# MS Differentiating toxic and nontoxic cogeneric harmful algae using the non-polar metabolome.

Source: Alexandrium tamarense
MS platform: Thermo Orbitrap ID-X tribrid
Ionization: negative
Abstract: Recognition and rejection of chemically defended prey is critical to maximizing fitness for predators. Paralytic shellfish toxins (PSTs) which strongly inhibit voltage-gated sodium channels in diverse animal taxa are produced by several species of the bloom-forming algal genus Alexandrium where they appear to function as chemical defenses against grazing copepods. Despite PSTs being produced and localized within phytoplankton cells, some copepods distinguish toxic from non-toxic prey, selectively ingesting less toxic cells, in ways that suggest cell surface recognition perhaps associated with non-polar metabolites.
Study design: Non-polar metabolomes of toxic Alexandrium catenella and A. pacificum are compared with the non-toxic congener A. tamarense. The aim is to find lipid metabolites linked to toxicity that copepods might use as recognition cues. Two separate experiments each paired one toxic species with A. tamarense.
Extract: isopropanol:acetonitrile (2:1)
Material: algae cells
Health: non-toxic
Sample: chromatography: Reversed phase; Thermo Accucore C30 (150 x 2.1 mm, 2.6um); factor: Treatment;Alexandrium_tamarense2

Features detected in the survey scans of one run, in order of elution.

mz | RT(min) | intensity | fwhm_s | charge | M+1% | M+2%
248.961 | 6.50 | 2.6e5 | 7 | - | - | -
1274.102 | 6.50 | 1.5e5 | 3 | 1 | 113 | -
723.578 | 6.50 | 1.5e5 | 6 | - | - | -
1149.729 | 6.50 | 1.4e5 | 4 | - | - | -
876.681 | 6.51 | 9.4e5 | 7 | - | - | -
951.709 | 6.51 | 8.5e5 | 6 | 1 | 81 | 27
809.575 | 6.51 | 6.5e5 | 4 | 1 | 51 | -
825.641 | 6.51 | 4.3e5 | 4 | 1 | 57 | 18
1262.037 | 6.51 | 3.1e5 | 4 | 1 | 81 | 38
1062.065 | 6.51 | 2.2e5 | 4 | 1 | 64 | -
919.688 | 6.51 | 1.9e5 | 8 | - | - | -
808.578 | 6.51 | 1.8e5 | 5 | - | - | -
481.463 | 6.51 | 1.7e5 | 14 | - | - | -
789.615 | 6.51 | 1.5e5 | 3 | - | - | -
1381.863 | 6.51 | 1.5e5 | 2 | - | - | -
619.567 | 6.51 | 1.4e5 | 15 | 1 | 49 | -
771.614 | 6.51 | 1.4e5 | 3 | - | - | -
799.646 | 6.52 | 6.0e5 | 10 | 1 | 48 | -
945.704 | 6.52 | 2.7e5 | 7 | - | - | -
721.599 | 6.52 | 1.9e5 | 4 | 1 | 45 | -
671.619 | 6.52 | 1.6e5 | 4 | 1 | 45 | -
596.562 | 6.52 | 1.5e5 | 2 | - | - | -
801.662 | 6.53 | 8.8e5 | 4 | 1 | 46 | -
791.583 | 6.53 | 7.6e5 | 3 | 1 | 46 | 13
877.608 | 6.53 | 5.2e5 | 4 | 1 | 49 | 15
921.704 | 6.53 | 3.5e5 | 5 | 1 | 49 | -
870.691 | 6.53 | 3.0e5 | 8 | - | - | -
1084.729 | 6.53 | 2.3e5 | 4 | 1 | 82 | -
715.573 | 6.53 | 2.1e5 | 4 | - | - | -
947.720 | 6.53 | 2.1e5 | 6 | 1 | 66 | -
665.536 | 6.53 | 2.1e5 | 3 | - | - | -
708.547 | 6.53 | 2.0e5 | 4 | - | - | -
955.725 | 6.53 | 1.9e5 | 4 | 1 | 58 | -
549.527 | 6.53 | 1.8e5 | 11 | - | - | -
969.704 | 6.53 | 1.6e5 | 4 | - | - | -
929.652 | 6.53 | 1.4e5 | 5 | 1 | 60 | -
633.582 | 6.53 | 1.4e5 | 3 | - | - | -
926.697 | 6.54 | 9.5e5 | 8 | 1 | 29 | 9
709.543 | 6.54 | 7.7e5 | 4 | 1 | 53 | 15
961.638 | 6.54 | 7.5e5 | 3 | 1 | 71 | 25
825.662 | 6.54 | 6.6e5 | 7 | 1 | 63 | 17
885.683 | 6.54 | 5.6e5 | 3 | 1 | 52 | -
907.602 | 6.54 | 3.6e5 | 4 | 1 | 71 | 33
835.590 | 6.54 | 3.4e5 | 3 | 1 | 69 | -
911.698 | 6.54 | 2.6e5 | 3 | - | - | -
1099.714 | 6.54 | 2.2e5 | 4 | 1 | 71 | -
1791.268 | 6.54 | 2.0e5 | 2 | - | - | -
689.536 | 6.54 | 2.0e5 | 3 | - | - | -
903.636 | 6.54 | 1.7e5 | 4 | 1 | 48 | -
1029.741 | 6.54 | 1.7e5 | 4 | 1 | 75 | -
781.554 | 6.54 | 1.3e5 | 3 | - | - | -
1395.348 | 6.54 | 8.9e5 | 3 | 1 | 108 | 106
960.641 | 6.54 | 2.5e5 | 3 | - | - | -
1005.741 | 6.54 | 2.4e5 | 4 | 1 | 66 | -
969.725 | 6.54 | 1.9e5 | 3 | 1 | 43 | 65
732.547 | 6.54 | 1.8e5 | 3 | - | - | -
1349.819 | 6.54 | 1.6e5 | 4 | 1 | 93 | -
749.703 | 6.54 | 1.4e5 | 11 | 1 | 60 | -
605.562 | 6.54 | 1.4e5 | 3 | - | - | -
1469.928 | 6.54 | 1.4e5 | 4 | 1 | 98 | -
720.535 | 6.54 | 1.4e5 | 3 | - | - | -
789.734 | 6.54 | 1.4e5 | 11 | - | - | -
299.099 | 6.55 | 7.2e5 | 9 | - | - | -
733.543 | 6.55 | 6.2e5 | 4 | 1 | 45 | -
667.878 | 6.55 | 2.9e5 | 4 | 2 | 76 | -
563.540 | 6.55 | 2.1e5 | 8 | 1 | 33 | -
769.580 | 6.55 | 2.1e5 | 6 | - | - | -
763.719 | 6.55 | 1.5e5 | 15 | 1 | 57 | -
1045.628 | 6.55 | 1.4e5 | 6 | 1 | 76 | -
747.724 | 6.55 | 1.4e5 | 13 | - | - | -
751.609 | 6.55 | 1.4e5 | 3 | - | - | -
293.176 | 6.56 | 5.1e5 | 16 | 1 | 23 | -
345.104 | 6.56 | 3.5e5 | 8 | - | - | -
876.380 | 6.56 | 2.8e5 | 4 | 1 | 39 | -
757.693 | 6.56 | 1.8e5 | 4 | 1 | 55 | -
1125.729 | 6.56 | 1.5e5 | 4 | 1 | 56 | -
943.464 | 6.56 | 1.4e5 | 5 | - | - | -
1358.748 | 6.57 | 4.9e5 | 5 | 1 | 67 | 24
605.551 | 6.57 | 4.1e5 | 4 | 1 | 43 | -
1005.693 | 6.57 | 1.5e5 | 3 | 1 | 56 | -
745.708 | 6.58 | 1.9e5 | 10 | - | - | -
847.631 | 6.58 | 1.5e5 | 7 | - | - | -
710.594 | 6.59 | 4.3e5 | 3 | 1 | 51 | -
733.708 | 6.59 | 1.9e5 | 18 | 1 | 57 | -
192.989 | 6.59 | 1.6e5 | 9 | - | - | -
981.699 | 6.59 | 1.5e5 | 2 | 1 | 57 | -
405.071 | 6.59 | 1.4e5 | 11 | - | - | -
1071.715 | 6.60 | 3.5e5 | 4 | 1 | 60 | -
997.699 | 6.60 | 3.0e5 | 4 | 1 | 74 | -
1307.847 | 6.60 | 1.5e5 | 2 | - | - | -
1063.449 | 6.62 | 5.7e5 | 3 | 1 | 76 | 23
1061.451 | 6.62 | 4.8e5 | 3 | 1 | 91 | -
1123.747 | 6.62 | 4.5e5 | 5 | 1 | 86 | -
737.594 | 6.62 | 3.2e5 | 4 | 1 | 43 | -
1324.766 | 6.62 | 1.8e5 | 3 | - | - | -
1205.896 | 6.62 | 1.7e5 | 3 | 1 | 64 | -
971.495 | 6.63 | 5.2e5 | 3 | 1 | 73 | 41
1025.587 | 6.63 | 4.3e5 | 6 | 1 | 97 | 28
1061.564 | 6.63 | 3.5e5 | 3 | 1 | 66 | 31
1359.878 | 6.63 | 3.5e5 | 3 | 1 | 72 | 33
159.975 | 6.63 | 2.4e5 | 3 | - | - | -
763.610 | 6.63 | 2.2e5 | 3 | 1 | 58 | -
845.688 | 6.63 | 2.0e5 | 4 | 1 | 45 | -
1023.715 | 6.63 | 1.5e5 | 4 | - | - | -
771.651 | 6.63 | 1.4e5 | 3 | 1 | 55 | -
1043.788 | 6.63 | 1.3e5 | 2 | - | - | -
1169.919 | 6.64 | 3.9e5 | 3 | 1 | 64 | 24
897.539 | 6.64 | 3.2e5 | 3 | 1 | 65 | -
1061.624 | 6.64 | 2.2e5 | 4 | 1 | 82 | -
669.548 | 6.64 | 1.7e5 | 3 | - | - | -
1437.886 | 6.64 | 1.6e5 | 5 | 1 | 101 | -
953.529 | 6.65 | 7.2e5 | 3 | 1 | 67 | -
987.490 | 6.65 | 6.1e5 | 3 | 1 | 79 | 40
851.677 | 6.65 | 4.8e5 | 6 | 1 | 63 | -
1005.597 | 6.65 | 4.8e5 | 4 | 1 | 79 | 33
1372.763 | 6.65 | 4.3e5 | 3 | 1 | 76 | -
1011.571 | 6.65 | 4.1e5 | 2 | 1 | 49 | -
813.480 | 6.65 | 3.8e5 | 2 | - | - | -
1149.762 | 6.65 | 3.6e5 | 3 | 1 | 59 | -
674.886 | 6.65 | 2.6e5 | 4 | 2 | 105 | -
170.833 | 6.65 | 2.5e5 | 8 | - | - | -
1033.724 | 6.65 | 2.3e5 | 3 | - | - | -
898.691 | 6.65 | 2.3e5 | 3 | 1 | 66 | -
1025.730 | 6.65 | 2.0e5 | 3 | 1 | 75 | -
970.527 | 6.65 | 2.0e5 | 3 | - | - | -
969.524 | 6.65 | 2.0e5 | 4 | - | - | -
168.836 | 6.65 | 1.5e5 | 9 | - | - | -
704.583 | 6.66 | 8.3e5 | 3 | 1 | 41 | 13
777.662 | 6.66 | 2.8e5 | 3 | 1 | 49 | -
1168.810 | 6.66 | 1.4e5 | 4 | 1 | 73 | -
1073.731 | 6.66 | 5.9e5 | 4 | 1 | 80 | -
695.547 | 6.66 | 1.7e5 | 4 | - | - | -
1223.728 | 6.66 | 1.6e5 | 3 | 1 | 72 | -
1143.701 | 6.67 | 8.5e5 | 3 | 1 | 72 | 29
1029.537 | 6.67 | 5.6e5 | 4 | 1 | 76 | 35
1079.714 | 6.67 | 2.5e5 | 4 | - | - | -
989.731 | 6.67 | 1.7e5 | 3 | 1 | 44 | -
173.435 | 6.67 | 1.5e5 | 8 | - | - | -
1078.710 | 6.68 | 4.2e5 | 3 | 1 | 85 | -
799.646 | 6.69 | 8.5e5 | 4 | 1 | 54 | 14
1469.367 | 6.69 | 5.9e5 | 3 | 1 | 97 | -
1409.894 | 6.69 | 3.8e5 | 3 | 1 | 78 | 52
1039.746 | 6.69 | 2.8e5 | 3 | 1 | 72 | 30
231.932 | 6.69 | 2.5e5 | 9 | - | - | -
924.707 | 6.69 | 1.8e5 | 4 | 1 | 57 | -
878.697 | 6.69 | 1.7e5 | 4 | - | - | -
1052.742 | 6.69 | 1.4e5 | 3 | - | - | -
720.696 | 6.69 | 1.4e5 | 6 | - | - | -
1359.879 | 6.71 | 4.0e5 | 4 | 1 | 92 | 36
1483.944 | 6.71 | 3.3e5 | 3 | 1 | 100 | 44
973.735 | 6.71 | 1.7e5 | 6 | 1 | 58 | -
877.693 | 6.71 | 1.7e5 | 9 | - | - | -
724.610 | 6.72 | 3.2e5 | 4 | 1 | 46 | -
1987.435 | 6.72 | 1.6e5 | 2 | 1 | 172 | 76
905.652 | 6.72 | 1.4e5 | 9 | - | - | -
1270.824 | 6.73 | 5.1e5 | 4 | 1 | 84 | 31
946.692 | 6.74 | 4.2e5 | 4 | 1 | 58 | 27
705.576 | 6.74 | 3.6e5 | 3 | 1 | 37 | -
1045.804 | 6.75 | 3.3e5 | 5 | 1 | 82 | 28
1001.697 | 6.76 | 6.0e5 | 3 | 1 | 56 | -
1104.748 | 6.76 | 3.4e5 | 3 | 1 | 37 | -
856.689 | 6.76 | 3.2e5 | 4 | 1 | 58 | -
903.636 | 6.76 | 2.7e5 | 3 | 1 | 58 | -
931.668 | 6.76 | 1.7e5 | 9 | 1 | 68 | -
1119.779 | 6.76 | 1.4e5 | 4 | 1 | 64 | -
1409.895 | 6.77 | 7.6e5 | 4 | 1 | 89 | 39
901.549 | 6.77 | 3.2e5 | 3 | 1 | 68 | -
1045.532 | 6.77 | 2.4e5 | 3 | 1 | 65 | 38
1245.826 | 6.77 | 1.7e5 | 3 | 1 | 60 | -
1071.820 | 6.77 | 1.7e5 | 4 | 1 | 61 | -
829.684 | 6.77 | 1.5e5 | 3 | - | - | -
887.699 | 6.78 | 4.9e5 | 4 | 1 | 73 | -
861.683 | 6.78 | 4.7e5 | 4 | 1 | 56 | 17
720.372 | 6.78 | 3.2e5 | 3 | 1 | 35 | -
1102.766 | 6.78 | 1.9e5 | 3 | 1 | 39 | -
1544.387 | 6.78 | 7.4e5 | 3 | 1 | 96 | 79
1543.386 | 6.78 | 4.4e5 | 3 | - | - | -
785.575 | 6.78 | 3.0e5 | 4 | 1 | 59 | -
1227.809 | 6.78 | 1.6e5 | 3 | 1 | 62 | -
1309.863 | 6.79 | 3.4e5 | 4 | 1 | 88 | 48
1281.832 | 6.80 | 3.8e5 | 3 | 1 | 76 | 29
905.640 | 6.80 | 3.7e5 | 3 | 1 | 60 | -
939.715 | 6.80 | 1.6e5 | 4 | 1 | 58 | -
1033.724 | 6.81 | 2.5e5 | 4 | 1 | 63 | -
958.738 | 6.81 | 1.5e5 | 4 | - | - | -
1193.750 | 6.82 | 6.0e5 | 3 | 1 | 75 | 39
855.709 | 6.82 | 2.9e5 | 3 | 1 | 65 | -
955.740 | 6.82 | 2.6e5 | 4 | 1 | 88 | 41
689.682 | 6.82 | 1.9e5 | 12 | 1 | 56 | -
965.730 | 6.82 | 1.6e5 | 4 | - | - | -
1005.756 | 6.83 | 5.6e5 | 3 | 1 | 75 | 37
738.625 | 6.83 | 1.9e5 | 3 | 1 | 60 | -
997.757 | 6.83 | 1.7e5 | 3 | 1 | 50 | -
719.692 | 6.83 | 1.6e5 | 18 | - | - | -
1023.773 | 6.83 | 1.5e5 | 4 | 1 | 80 | -
827.677 | 6.84 | 8.5e5 | 4 | 1 | 60 | -
957.683 | 6.84 | 4.5e5 | 4 | 1 | 70 | 18
1056.773 | 6.84 | 3.4e5 | 4 | 1 | 46 | -
641.536 | 6.84 | 2.9e5 | 3 | 1 | 31 | 86
933.683 | 6.84 | 2.2e5 | 5 | 1 | 68 | -
